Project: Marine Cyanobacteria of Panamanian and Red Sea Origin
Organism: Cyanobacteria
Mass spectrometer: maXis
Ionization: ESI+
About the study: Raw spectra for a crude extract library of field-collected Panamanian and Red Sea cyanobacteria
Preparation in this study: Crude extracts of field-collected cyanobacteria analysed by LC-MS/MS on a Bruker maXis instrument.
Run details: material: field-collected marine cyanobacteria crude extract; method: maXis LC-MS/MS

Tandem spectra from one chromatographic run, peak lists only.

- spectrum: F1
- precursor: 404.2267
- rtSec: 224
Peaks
97.009|14%
105.069|12%
109.076|7%
119.083|10%
123.078|7%
143.089|8%
159.161|7%
166.067|7%
219.109|8%
254.121|7%
270.145|9%
289.051|7%
311.159|7%
328.096|7%
331.209|9%
332.104|7%
332.180|7%
358.220|12%
372.235|28%
388.228|16%
390.246|100%
404.227|9%

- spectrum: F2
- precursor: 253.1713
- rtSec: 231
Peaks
105.069|28%
106.072|3%
144.082|3%
151.047|4%
161.159|4%
177.092|3%
205.088|3%
208.081|5%
209.082|4%
213.033|4%
244.126|3%
251.157|4%
253.170|100%

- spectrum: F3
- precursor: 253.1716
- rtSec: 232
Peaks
103.053|5%
104.062|3%
105.070|20%
106.074|4%
109.065|4%
130.072|2%
142.077|3%
149.106|2%
153.061|3%
163.074|2%
195.138|3%
207.029|2%
207.104|2%
210.082|2%
236.077|3%
253.169|100%

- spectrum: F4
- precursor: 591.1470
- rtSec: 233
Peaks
177.084|5%
182.027|7%
193.083|12%
200.038|10%
205.142|6%
222.019|8%
223.026|8%
241.131|8%
322.084|6%
331.148|5%
334.073|5%
348.123|14%
349.130|5%
350.120|7%
392.116|39%
393.113|11%
463.155|7%
504.272|6%
529.604|5%
588.190|5%
589.126|7%
591.144|100%

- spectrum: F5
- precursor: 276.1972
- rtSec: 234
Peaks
70.053|5%
92.050|5%
105.070|11%
106.066|6%
120.080|10%
131.072|7%
132.992|5%
134.096|12%
155.110|5%
160.115|10%
162.128|33%
165.050|6%
244.128|9%
245.145|5%
253.132|14%
254.060|4%
254.137|6%
258.183|20%
259.191|5%
261.129|5%
262.142|20%
276.196|100%

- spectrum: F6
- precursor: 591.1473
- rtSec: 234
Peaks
178.024|4%
183.035|6%
193.084|6%
194.084|9%
222.019|13%
290.082|4%
322.071|4%
323.077|4%
335.203|4%
348.121|15%
392.113|34%
393.117|20%
394.120|7%
418.156|7%
458.109|6%
485.795|5%
535.543|6%
547.166|4%
588.177|4%
589.128|6%
589.356|6%
591.144|100%

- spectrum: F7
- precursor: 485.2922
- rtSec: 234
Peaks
201.064|37%
299.136|39%
320.245|37%
336.676|39%
337.157|40%
337.259|62%
338.259|46%
412.282|100%
413.276|44%
430.293|72%
431.283|52%
434.143|44%
448.300|68%
449.050|37%
466.314|38%
467.325|43%
468.314|46%
470.286|89%
475.659|43%
477.274|39%
483.214|50%
485.291|98%

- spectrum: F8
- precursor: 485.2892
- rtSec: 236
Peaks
117.070|25%
184.094|42%
197.060|26%
201.168|27%
225.164|39%
253.183|40%
309.255|21%
319.238|29%
346.122|29%
406.205|28%
407.220|35%
412.282|69%
413.288|23%
430.293|90%
448.302|47%
466.320|100%
467.324|38%
470.284|38%
477.287|27%
483.190|21%
483.261|21%
485.290|25%

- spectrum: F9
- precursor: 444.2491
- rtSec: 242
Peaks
105.068|8%
119.085|6%
137.064|6%
144.083|6%
145.107|8%
152.052|7%
195.112|6%
202.107|6%
219.063|6%
253.044|6%
265.095|7%
266.183|31%
267.185|8%
268.115|8%
331.390|6%
355.193|5%
405.238|8%
406.228|7%
412.282|18%
430.292|5%
434.711|6%
444.246|100%

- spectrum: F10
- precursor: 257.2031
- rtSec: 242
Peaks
103.055|6%
105.070|17%
106.072|6%
153.140|9%
159.116|4%
168.151|6%
179.110|8%
183.097|7%
187.124|12%
197.105|5%
214.120|7%
223.052|6%
251.090|6%
255.140|6%
255.190|5%
255.222|7%
257.201|100%

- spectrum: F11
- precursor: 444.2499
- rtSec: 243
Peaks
144.084|3%
199.150|3%
217.926|4%
227.113|4%
227.147|5%
266.184|30%
267.190|3%
274.177|4%
290.113|4%
319.249|3%
355.188|3%
357.202|6%
358.291|3%
405.252|4%
406.225|3%
412.286|6%
419.703|5%
426.325|5%
430.298|4%
441.231|10%
442.226|5%
444.247|100%

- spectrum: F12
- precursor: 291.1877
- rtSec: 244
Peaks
97.075|3%
103.052|6%
105.069|20%
109.067|2%
144.078|2%
149.093|3%
151.071|4%
179.019|3%
187.123|7%
195.118|3%
200.124|2%
213.135|3%
237.121|4%
245.144|3%
253.146|3%
253.190|2%
262.144|6%
264.161|11%
278.123|3%
289.144|3%
289.212|2%
291.186|100%

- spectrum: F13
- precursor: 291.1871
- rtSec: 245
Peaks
103.055|5%
104.057|2%
105.070|37%
106.071|5%
119.050|2%
187.125|7%
188.121|2%
200.131|3%
264.161|3%
291.185|100%

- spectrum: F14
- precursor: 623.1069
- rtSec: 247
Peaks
161.058|36%
163.098|7%
178.123|100%
182.026|9%
183.030|4%
196.132|9%
200.038|7%
274.143|10%
404.252|13%
405.241|5%
497.263|37%
610.348|44%
611.351|5%
623.098|8%

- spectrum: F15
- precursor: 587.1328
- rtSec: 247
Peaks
85.943|17%
164.019|14%
182.026|96%
193.077|13%
200.037|44%
222.015|18%
348.119|49%
370.096|17%
392.114|100%
457.233|15%
486.163|21%
487.140|16%
488.292|15%
504.260|48%
521.109|16%
528.652|19%
547.165|19%
558.393|17%
569.173|31%
570.164|17%
577.211|16%
587.135|34%

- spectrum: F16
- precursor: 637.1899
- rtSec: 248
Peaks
161.058|11%
200.049|13%
240.026|27%
250.049|16%
251.059|10%
349.167|8%
350.108|12%
361.232|7%
362.097|9%
410.123|33%
410.169|6%
411.120|7%
420.145|59%
421.143|28%
465.076|8%
504.281|7%
549.129|9%
579.138|10%
592.196|7%
623.094|7%
635.174|7%
637.183|100%

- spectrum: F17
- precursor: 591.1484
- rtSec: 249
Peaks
193.082|6%
200.038|2%
222.018|14%
290.082|3%
322.071|4%
334.073|3%
348.123|14%
349.124|3%
392.114|43%
393.116|14%
394.114|2%
547.157|2%
589.116|2%
591.144|100%

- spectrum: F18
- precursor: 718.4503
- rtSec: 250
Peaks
158.080|6%
319.242|15%
337.252|20%
338.256|7%
358.238|9%
412.284|68%
413.288|38%
414.282|11%
430.292|33%
431.301|11%
448.302|23%
449.308|6%
466.316|57%
467.318|23%
485.295|9%
488.296|9%
504.263|100%
505.264|22%
508.250|7%
522.271|19%
705.426|6%
718.443|21%

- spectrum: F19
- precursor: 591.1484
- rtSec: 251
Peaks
178.029|3%
182.027|2%
184.023|2%
193.083|8%
194.085|2%
200.039|2%
222.019|13%
232.093|2%
290.079|2%
322.070|5%
334.070|3%
348.124|11%
349.126|5%
392.113|41%
393.117|6%
394.111|4%
395.122|2%
504.260|2%
591.144|100%

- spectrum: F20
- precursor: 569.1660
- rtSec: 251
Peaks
112.022|4%
125.096|7%
136.023|12%
153.090|7%
164.016|11%
171.102|17%
182.026|98%
183.029|12%
184.022|9%
200.038|81%
201.038|10%
202.031|10%
352.120|6%
370.131|28%
371.135|10%
551.150|6%
569.162|100%

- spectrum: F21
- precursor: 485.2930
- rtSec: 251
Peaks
145.099|13%
158.082|12%
209.132|13%
211.151|11%
213.162|22%
227.142|22%
227.179|11%
229.161|10%
319.242|32%
337.252|51%
338.254|20%
412.284|100%
413.274|39%
430.293|62%
431.299|20%
448.307|35%
449.308|14%
466.315|85%
467.318|22%
470.286|42%
476.285|19%
485.290|76%

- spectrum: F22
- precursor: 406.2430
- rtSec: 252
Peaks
105.071|9%
115.051|9%
137.044|8%
140.052|12%
152.052|7%
172.120|9%
175.110|8%
224.111|24%
268.133|16%
269.145|8%
278.157|11%
354.275|7%
356.198|18%
357.201|9%
370.211|6%
372.229|11%
372.281|10%
376.224|11%
388.231|29%
390.247|17%
391.256|11%
406.241|100%

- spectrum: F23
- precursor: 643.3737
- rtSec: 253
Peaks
161.059|100%
162.064|12%
178.123|22%
246.144|12%
274.141|24%
366.096|12%
404.251|88%
405.256|33%
410.077|45%
411.081|14%
412.074|20%
418.267|11%
419.238|10%
504.265|10%
511.273|14%
609.106|43%
610.119|11%
611.096|15%
624.099|12%
641.128|10%
641.389|13%
643.368|87%

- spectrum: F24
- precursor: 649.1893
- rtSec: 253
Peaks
222.017|4%
368.086|4%
412.079|6%
413.083|4%
459.135|4%
473.153|4%
474.160|4%
517.141|22%
518.138|4%
530.154|4%
561.135|4%
587.191|7%
590.168|4%
604.186|6%
605.185|5%
609.115|4%
611.103|6%
613.153|4%
645.076|4%
647.084|12%
647.167|4%
649.183|100%

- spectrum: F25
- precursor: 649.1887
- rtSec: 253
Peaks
410.081|11%
411.078|3%
412.080|8%
444.249|4%
473.145|7%
517.142|20%
518.147|10%
531.155|5%
544.166|3%
545.167|3%
567.124|3%
587.181|14%
590.171|4%
591.174|3%
603.176|4%
611.102|5%
612.119|5%
631.176|6%
646.082|4%
647.082|21%
647.173|6%
649.184|100%

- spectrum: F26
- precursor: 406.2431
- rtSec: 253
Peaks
105.067|12%
141.074|9%
145.103|9%
152.052|10%
178.065|9%
183.113|8%
192.083|12%
224.111|28%
236.113|10%
254.121|8%
268.137|30%
278.159|13%
356.202|16%
357.200|8%
358.215|8%
377.232|10%
388.228|38%
389.232|16%
390.245|21%
391.256|11%
404.222|8%
406.240|100%

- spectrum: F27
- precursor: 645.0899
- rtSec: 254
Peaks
161.059|59%
162.063|13%
178.123|26%
179.126|11%
274.142|22%
275.153|11%
404.254|82%
410.079|59%
411.080|31%
486.155|11%
497.252|11%
513.146|12%
517.145|47%
530.147|15%
587.184|11%
609.108|27%
610.102|22%
611.110|25%
631.179|10%
642.396|10%
643.372|33%
645.083|100%

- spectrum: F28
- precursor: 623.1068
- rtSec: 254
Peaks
121.061|8%
161.061|39%
178.122|100%
182.027|36%
184.019|15%
184.213|8%
200.038|49%
274.146|10%
376.274|7%
384.170|8%
404.253|14%
405.239|8%
424.084|10%
459.281|7%
490.252|7%
497.267|30%
567.055|8%
610.347|62%
611.361|10%
620.190|8%
621.333|9%
623.103|25%

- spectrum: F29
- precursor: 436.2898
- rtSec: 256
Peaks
91.057|10%
105.069|11%
127.044|14%
129.071|11%
134.097|10%
140.058|9%
148.116|8%
178.070|11%
192.091|11%
238.087|9%
240.105|12%
332.176|11%
372.236|75%
373.239|43%
387.248|11%
388.193|10%
390.245|100%
391.249|22%
402.209|9%
418.277|49%
419.295|17%
420.279|18%

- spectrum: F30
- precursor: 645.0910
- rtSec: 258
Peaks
182.028|7%
222.019|13%
352.949|7%
410.077|82%
411.086|12%
412.073|20%
434.292|9%
435.217|7%
445.080|7%
539.062|13%
544.152|7%
556.130|7%
565.110|8%
575.147|8%
590.165|10%
603.190|11%
609.112|44%
610.107|13%
611.116|11%
612.103|10%
629.204|10%
645.085|100%
